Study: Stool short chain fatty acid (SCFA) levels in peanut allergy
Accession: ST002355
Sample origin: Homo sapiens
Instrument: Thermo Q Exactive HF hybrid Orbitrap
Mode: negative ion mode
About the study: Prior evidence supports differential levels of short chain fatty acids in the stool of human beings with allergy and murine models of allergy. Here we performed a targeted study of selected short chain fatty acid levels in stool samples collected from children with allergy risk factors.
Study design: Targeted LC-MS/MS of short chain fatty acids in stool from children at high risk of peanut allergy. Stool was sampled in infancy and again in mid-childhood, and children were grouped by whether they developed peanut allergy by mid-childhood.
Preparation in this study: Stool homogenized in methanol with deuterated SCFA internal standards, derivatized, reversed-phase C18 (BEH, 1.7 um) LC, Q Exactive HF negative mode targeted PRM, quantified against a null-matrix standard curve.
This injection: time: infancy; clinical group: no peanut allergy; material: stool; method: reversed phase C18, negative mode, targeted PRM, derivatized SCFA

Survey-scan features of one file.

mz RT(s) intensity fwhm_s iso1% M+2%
333.9140 467 6.5e3 4 - -
261.8928 467 5.8e3 43 - -
294.9823 467 5.3e3 3 - -
301.0359 467 5.1e3 2 - -
278.0787 468 5.4e3 1 - -
185.9684 468 9.1e3 4 - -
340.0904 468 7.5e3 2 - -
207.9759 468 5.6e3 10 - -
277.0947 469 1.1e4 3 - -
411.8555 469 6.3e3 14 - -
347.0673 469 1.1e4 2 - -
263.8898 469 5.8e3 10 - -
338.1595 469 2.3e4 3 - -
370.1702 469 1.5e4 2 - -
205.8395 469 1.5e4 65 - -
399.0736 469 7.1e3 3 - -
340.1563 469 6.3e3 3 - -
351.1317 469 5.8e3 2 - -
171.9465 469 5.6e3 17 - -
301.1763 470 2.2e4 3 - -
320.0869 470 1.3e4 3 - -
352.0592 470 5.6e3 2 - -
416.1759 470 5.4e3 3 - -
364.1724 470 5.3e3 2 - -
199.8991 470 9.5e3 6 - -
288.0764 470 7.4e3 5 - -
173.1179 470 5.1e3 14 - -
315.0953 470 2.2e4 3 - -
348.9903 470 9.8e3 2 - -
426.1544 470 9.7e3 3 - -
300.9197 470 5.3e3 16 - -
334.0688 470 2.0e4 3 20 -
390.8752 470 1.2e4 47 - -
429.1729 470 1.1e4 2 - -
384.8632 470 6.0e3 29 - -
321.1210 470 5.3e3 2 - -
325.8628 471 8.0e3 44 - -
345.8648 471 5.5e3 8 - -
346.2089 471 1.4e4 3 - -
357.0695 471 9.7e3 3 - -
330.0505 471 6.3e3 4 - -
294.0737 471 8.2e3 4 - -
342.0948 472 1.5e4 2 - -
415.8674 472 7.5e3 21 - -
308.1449 472 1.0e4 3 - -
251.1062 472 9.9e3 2 - -
479.1178 472 8.2e3 2 - -
286.0797 473 1.7e4 3 - -
223.0951 473 1.1e4 9 - -
188.8872 473 5.3e3 26 - -
174.9143 473 2.3e4 15 - -
276.9226 473 5.8e3 24 - -
305.1260 473 5.1e3 3 - -
407.8729 473 8.4e3 46 - -
472.1370 474 1.8e4 2 24 -
309.8570 474 8.9e3 64 - -
310.0799 474 2.9e4 3 15 -
283.0609 474 1.1e4 3 - -
154.8978 474 9.7e3 41 - -
285.0579 474 5.5e3 2 - -
215.0097 475 2.7e4 1 - -
199.8991 475 9.3e3 3 - -
338.0096 475 5.0e3 1 - -
354.8963 475 5.2e3 14 - -
185.9157 476 6.3e3 41 - -
356.9246 476 5.1e3 6 - -
173.9958 476 1.7e4 3 - -
398.1477 476 1.3e4 3 - -
229.9373 476 1.0e4 64 - -
181.0166 476 9.7e3 6 - -
239.1290 476 7.1e3 60 - -
174.9974 476 2.0e4 6 - -
469.2815 476 8.2e3 2 - -
254.9419 476 6.0e3 7 - -
266.9481 476 5.5e3 3 - -
280.9385 476 5.2e3 6 - -
434.8735 476 5.0e3 8 - -
277.0470 476 2.6e4 3 - -
223.0916 476 1.3e4 3 - -
358.0455 476 8.9e3 3 - -
242.0340 476 7.8e3 4 - -
206.0069 476 7.6e3 4 - -
229.0718 476 5.4e3 7 - -
453.9273 476 5.3e3 11 - -
385.0646 477 1.5e4 3 - -
184.0246 477 1.3e4 3 - -
261.8513 477 1.2e4 41 - -
199.8991 477 7.5e3 3 - -
248.0315 477 6.2e3 3 - -
175.9927 477 5.9e3 3 - -
156.9868 477 5.2e3 6 - -
199.0585 477 5.0e3 13 - -
436.0619 477 9.7e3 3 - -
267.8872 477 5.9e3 6 - -
174.9259 477 5.6e3 5 - -
180.9299 478 8.6e3 2 - -
220.0727 478 1.2e4 5 - -
274.9607 478 5.6e3 5 - -
326.1882 478 5.6e3 4 - -
154.0138 478 5.3e3 5 - -
160.8414 478 5.2e3 14 - -
204.9367 478 5.9e3 10 - -
389.8924 478 6.7e3 9 - -
183.9127 478 6.7e3 4 - -
174.8867 479 9.3e3 35 - -
318.9527 479 6.6e3 39 - -
287.9061 479 8.6e3 64 - -
267.8484 479 6.5e3 63 - -
185.0814 480 1.7e4 5 - -
235.9912 480 1.2e4 11 - -
199.8990 480 8.4e3 2 - -
190.9469 480 6.8e3 8 - -
201.9059 480 5.1e3 18 - -
323.0792 480 2.7e4 3 - -
320.9042 480 1.0e4 29 - -
165.8938 480 7.6e3 16 - -
160.9348 480 7.1e3 15 - -
198.9223 480 5.7e3 6 - -
192.9707 480 5.0e3 18 - -
363.0954 480 6.3e3 2 - -
475.8607 480 5.8e3 24 - -
298.1567 480 5.0e3 2 - -
444.1283 480 2.5e4 3 - -
163.8968 480 1.8e4 36 - -
339.8851 480 1.0e4 64 - -
329.8390 480 5.8e3 39 - -
207.9759 480 5.4e3 3 - -
442.8948 481 1.5e4 98 - -
272.9447 481 5.2e3 27 - -
229.1322 481 3.0e4 3 - -
199.8993 481 1.0e4 2 - -
243.0116 481 6.8e3 10 - -
355.8558 481 6.5e3 18 - -
237.9077 481 6.0e3 13 - -
482.8781 481 8.2e3 9 - -
400.9100 481 7.0e3 4 - -
246.8866 482 1.7e4 44 - -
294.8855 482 1.3e4 3 - -
325.0040 482 3.0e4 5 - -
174.9965 482 2.8e4 11 - -
355.0658 483 2.8e4 4 - -
366.0357 483 2.5e4 5 - -
174.9155 483 1.8e4 5 - -
181.0158 483 1.6e4 6 - -
361.0828 483 3.2e4 3 - -
317.0040 483 2.7e4 4 - -
290.1076 483 2.6e4 1 - -
361.9987 483 2.4e4 5 - -
289.1003 483 2.1e4 3 - -
159.0656 483 1.7e4 6 - -
436.0224 484 3.2e4 3 - -
323.0846 484 3.1e4 3 - -
301.1236 484 3.0e4 5 - -
264.0785 484 2.9e4 4 - -
373.9052 484 2.1e4 2 - -
351.9697 484 2.1e4 3 - -
420.0131 484 2.0e4 3 - -
159.9786 484 1.8e4 7 - -
328.0364 484 1.6e4 4 - -
260.0779 485 3.0e4 3 - -
427.9888 485 2.4e4 5 - -
359.1409 485 1.2e4 3 - -
282.9368 485 2.4e4 25 - -
225.2262 485 2.2e4 5 - -
364.1333 486 1.5e4 3 - -
327.9744 486 1.3e4 4 - -
488.8296 486 1.8e4 3 - -
232.9316 486 1.6e4 4 - -
233.9468 486 1.3e4 4 - -
248.9191 486 1.3e4 3 - -
301.9186 486 1.9e4 4 - -
307.8911 486 1.3e4 4 - -
252.9969 486 1.2e4 3 - -
190.9469 486 1.0e4 2 - -
244.9855 486 1.7e4 4 - -
395.9091 486 1.7e4 8 - -
266.9241 486 1.5e4 4 - -
365.1110 486 1.4e4 2 - -
173.0814 486 1.3e4 5 - -
232.9445 486 1.2e4 2 - -
294.9855 486 1.0e4 4 - -
196.9466 486 9.1e3 2 - -
207.8776 486 6.4e3 2 - -
163.8967 487 2.6e4 2 - -
215.8684 487 2.1e4 4 - -
305.9180 487 1.4e4 4 - -
437.8493 487 1.3e4 4 - -
265.8902 487 1.2e4 3 - -
343.8678 487 1.2e4 4 - -
250.1450 487 1.2e4 3 - -
350.9246 487 1.1e4 3 - -
429.8604 487 9.6e3 2 - -
190.8881 487 8.3e3 2 - -
356.8312 487 8.2e3 2 - -
248.8873 487 8.1e3 2 - -
311.1693 487 7.8e3 2 - -
228.9024 487 7.6e3 2 - -
273.9190 487 7.2e3 2 - -
317.8927 487 6.8e3 2 - -
196.9215 487 1.4e4 4 - -
438.8748 487 1.4e4 2 - -
293.8852 487 1.2e4 3 - -
277.9147 487 1.2e4 3 - -
200.9330 487 1.0e4 4 - -
388.8745 487 9.2e3 3 - -
223.9024 487 8.8e3 2 - -
164.0458 487 8.1e3 2 - -
352.9199 487 7.6e3 2 - -
202.9862 487 7.4e3 2 - -
329.8390 487 7.1e3 2 - -
389.8925 487 6.9e3 1 - -
265.8512 487 6.1e3 2 - -
270.9488 487 6.1e3 1 - -
442.8948 487 1.5e4 4 - -
319.1052 487 1.2e4 2 - -
369.8615 487 1.1e4 3 - -
214.8921 487 8.3e3 2 - -
224.9217 487 6.9e3 2 - -
230.9000 487 6.6e3 2 - -
166.9262 487 5.5e3 2 - -
165.8938 487 5.4e3 2 - -
157.0862 488 9.6e3 3 - -
287.9061 488 9.6e3 2 - -
292.1286 488 9.6e3 2 - -
199.8991 488 7.7e3 2 - -
239.1288 488 6.6e3 1 - -
401.9261 488 1.3e4 4 - -
207.8367 488 1.2e4 2 - -
356.9413 488 8.4e3 2 - -
271.9214 488 2.0e4 6 - -
247.9237 488 1.8e4 4 - -
265.1094 488 1.8e4 3 - -
264.9349 488 1.7e4 4 - -
248.9003 488 1.7e4 4 - -
205.8395 488 1.1e4 2 - -
309.8570 488 1.0e4 2 - -
369.9062 488 1.0e4 4 - -
325.8627 488 9.2e3 2 - -
290.1075 488 8.8e3 2 - -
309.8705 488 8.1e3 2 - -
163.9407 488 7.6e3 2 - -
366.9313 488 6.3e3 1 - -
344.9795 488 6.3e3 2 - -
217.8657 488 1.4e4 2 - -
235.8615 488 1.3e4 5 - -
334.9118 488 1.2e4 2 - -
279.9552 488 1.1e4 3 - -
182.8996 488 1.1e4 2 - -
157.0499 488 8.0e3 3 - -
218.9707 488 5.7e3 2 - -
174.9143 489 2.5e4 3 - -
375.8786 489 2.4e4 4 - -
302.8995 489 2.1e4 4 - -
447.9100 489 1.1e4 1 - -
264.0628 489 1.1e4 1 - -
375.8442 489 7.6e3 2 - -
330.8997 489 1.7e4 4 - -
307.8564 489 1.5e4 4 - -
411.8944 489 1.0e4 3 - -
156.8947 489 1.0e4 1 - -
181.0169 489 9.8e3 2 - -
277.8772 489 9.3e3 4 - -
325.9936 489 2.3e4 6 - -
246.8867 489 1.8e4 6 - -
180.9293 489 1.3e4 5 - -
204.9665 489 1.2e4 4 - -
361.0829 490 3.1e4 4 - -
301.1237 490 3.0e4 4 - -
289.1003 490 2.6e4 4 - -
160.9754 490 1.9e4 4 - -
154.9898 490 1.6e4 5 - -
368.0349 490 3.0e4 3 - -
209.1120 490 2.8e4 2 - -
355.0659 490 2.2e4 5 - -
332.0271 490 1.8e4 5 - -
246.9654 490 1.6e4 2 - -
317.0040 490 1.5e4 6 - -
395.0207 491 2.7e4 4 - -
259.9096 491 2.4e4 6 - -
329.1551 491 1.9e4 4 - -
196.9408 491 1.8e4 18 - -
420.0131 491 1.5e4 2 - -
361.9986 491 2.8e4 4 - -
366.0357 491 2.6e4 4 - -
317.9517 491 2.5e4 4 - -
351.9697 491 2.2e4 5 - -
323.0847 491 1.9e4 4 - -
182.9882 491 1.7e4 5 - -
343.0436 492 2.8e4 5 - -
260.0779 492 2.5e4 4 - -
264.9348 492 2.2e4 4 - -
154.9954 492 2.1e4 9 - -
314.9243 492 1.7e4 3 - -
225.5719 492 1.7e4 4 - -
244.9478 492 2.3e4 7 - -
379.9225 492 1.7e4 22 - -
268.0942 492 1.5e4 4 - -
373.9057 492 1.4e4 4 - -
322.8872 492 2.8e4 63 - -
232.9351 493 2.8e4 68 - -
223.0858 493 2.5e4 4 - -
484.1807 493 2.2e4 3 - -
277.8772 493 1.2e4 4 - -
442.8947 493 1.7e4 63 - -
235.8607 493 1.4e4 2 - -
292.9872 493 1.3e4 60 - -
154.8977 493 1.2e4 2 - -
176.8167 493 1.6e4 8 - -
323.0015 493 1.4e4 2 - -
194.9883 493 1.2e4 2 - -
210.9834 493 9.8e3 61 - -
178.8149 494 2.0e4 7 - -
240.9110 494 1.3e4 60 - -
294.9847 494 1.3e4 1 - -
332.9227 494 1.2e4 6 - -
336.0820 494 1.2e4 2 - -
214.8919 494 1.1e4 20 - -
438.8747 494 1.1e4 2 - -
393.1061 494 9.6e3 2 - -
494.1207 494 9.6e3 2 - -
212.0199 494 7.8e3 11 - -
351.9014 494 7.3e3 33 - -
194.9663 494 7.3e3 2 - -
174.9965 494 2.4e4 11 - -
168.0296 494 1.3e4 10 - -
296.8907 494 1.1e4 7 - -
388.8744 494 9.2e3 15 - -
318.9794 494 9.1e3 2 - -
243.0107 494 7.3e3 11 - -
199.0021 494 6.0e3 15 - -
271.9023 494 5.9e3 3 - -
291.8842 494 2.3e4 78 - -
154.9898 494 1.4e4 62 - -
200.9978 494 1.3e4 23 - -
369.8614 494 1.1e4 61 - -
351.1316 494 1.1e4 2 - -
255.0698 494 8.6e3 2 - -
162.8928 494 8.5e3 22 - -
201.9321 494 8.3e3 26 - -
227.9666 494 7.5e3 5 - -
234.1582 494 7.3e3 26 - -
235.8637 494 7.0e3 7 - -
192.9707 494 6.7e3 5 - -
180.8123 494 5.4e3 2 - -
316.8878 494 8.6e3 39 - -
190.8880 494 6.6e3 50 - -
337.1160 495 1.6e4 3 - -
229.8743 495 1.1e4 60 - -
168.9196 495 6.3e3 2 - -
300.3748 495 6.0e3 1 - -
198.9223 495 5.9e3 9 - -
488.1545 495 5.8e3 2 - -
237.9561 495 5.5e3 2 - -
182.9211 496 1.1e4 3 - -
191.9315 496 8.0e3 17 - -
300.9196 496 6.1e3 8 - -
290.9496 496 5.7e3 7 - -
215.0097 496 3.0e4 1 - -
361.8729 496 2.0e4 61 - -
313.0948 496 1.3e4 3 - -
197.9399 496 1.1e4 43 - -
282.9500 496 1.0e4 47 - -
324.8592 496 9.5e3 7 - -
218.9702 496 6.3e3 33 - -
187.8732 496 6.2e3 9 - -
207.9841 496 5.7e3 12 - -
389.0860 496 8.4e3 2 - -
445.1123 496 7.4e3 2 - -
171.0195 496 5.3e3 2 - -
323.9387 496 5.2e3 13 - -
189.0528 496 5.2e3 10 - -
310.1606 497 8.9e3 4 - -
247.9627 497 5.7e3 59 - -
278.9715 497 5.4e3 6 - -
247.9239 497 2.0e4 61 - -
160.9754 497 1.5e4 60 - -
235.9903 497 1.4e4 11 - -
199.9360 497 9.1e3 27 - -
405.8770 497 8.5e3 47 - -
270.9489 497 5.0e3 2 - -
339.9109 497 9.4e3 7 - -
248.8873 497 8.5e3 17 - -
168.9197 497 6.3e3 8 - -
309.8705 497 6.8e3 26 - -
328.8950 498 6.6e3 8 - -
411.8555 498 5.2e3 11 - -
199.8991 498 1.2e4 5 - -
299.0269 498 8.3e3 2 - -
228.9636 498 6.9e3 40 - -
228.1606 499 2.3e4 4 - -
430.1628 499 1.3e4 3 - -
248.9190 499 1.1e4 33 - -
276.9223 499 5.6e3 7 - -
250.9650 499 1.3e4 61 - -
183.9128 499 5.2e3 3 - -
294.9857 499 9.4e3 5 - -
210.0406 499 7.5e3 10 - -
219.9312 499 7.5e3 36 - -
249.9194 499 6.7e3 59 - -
225.9156 499 6.2e3 23 - -
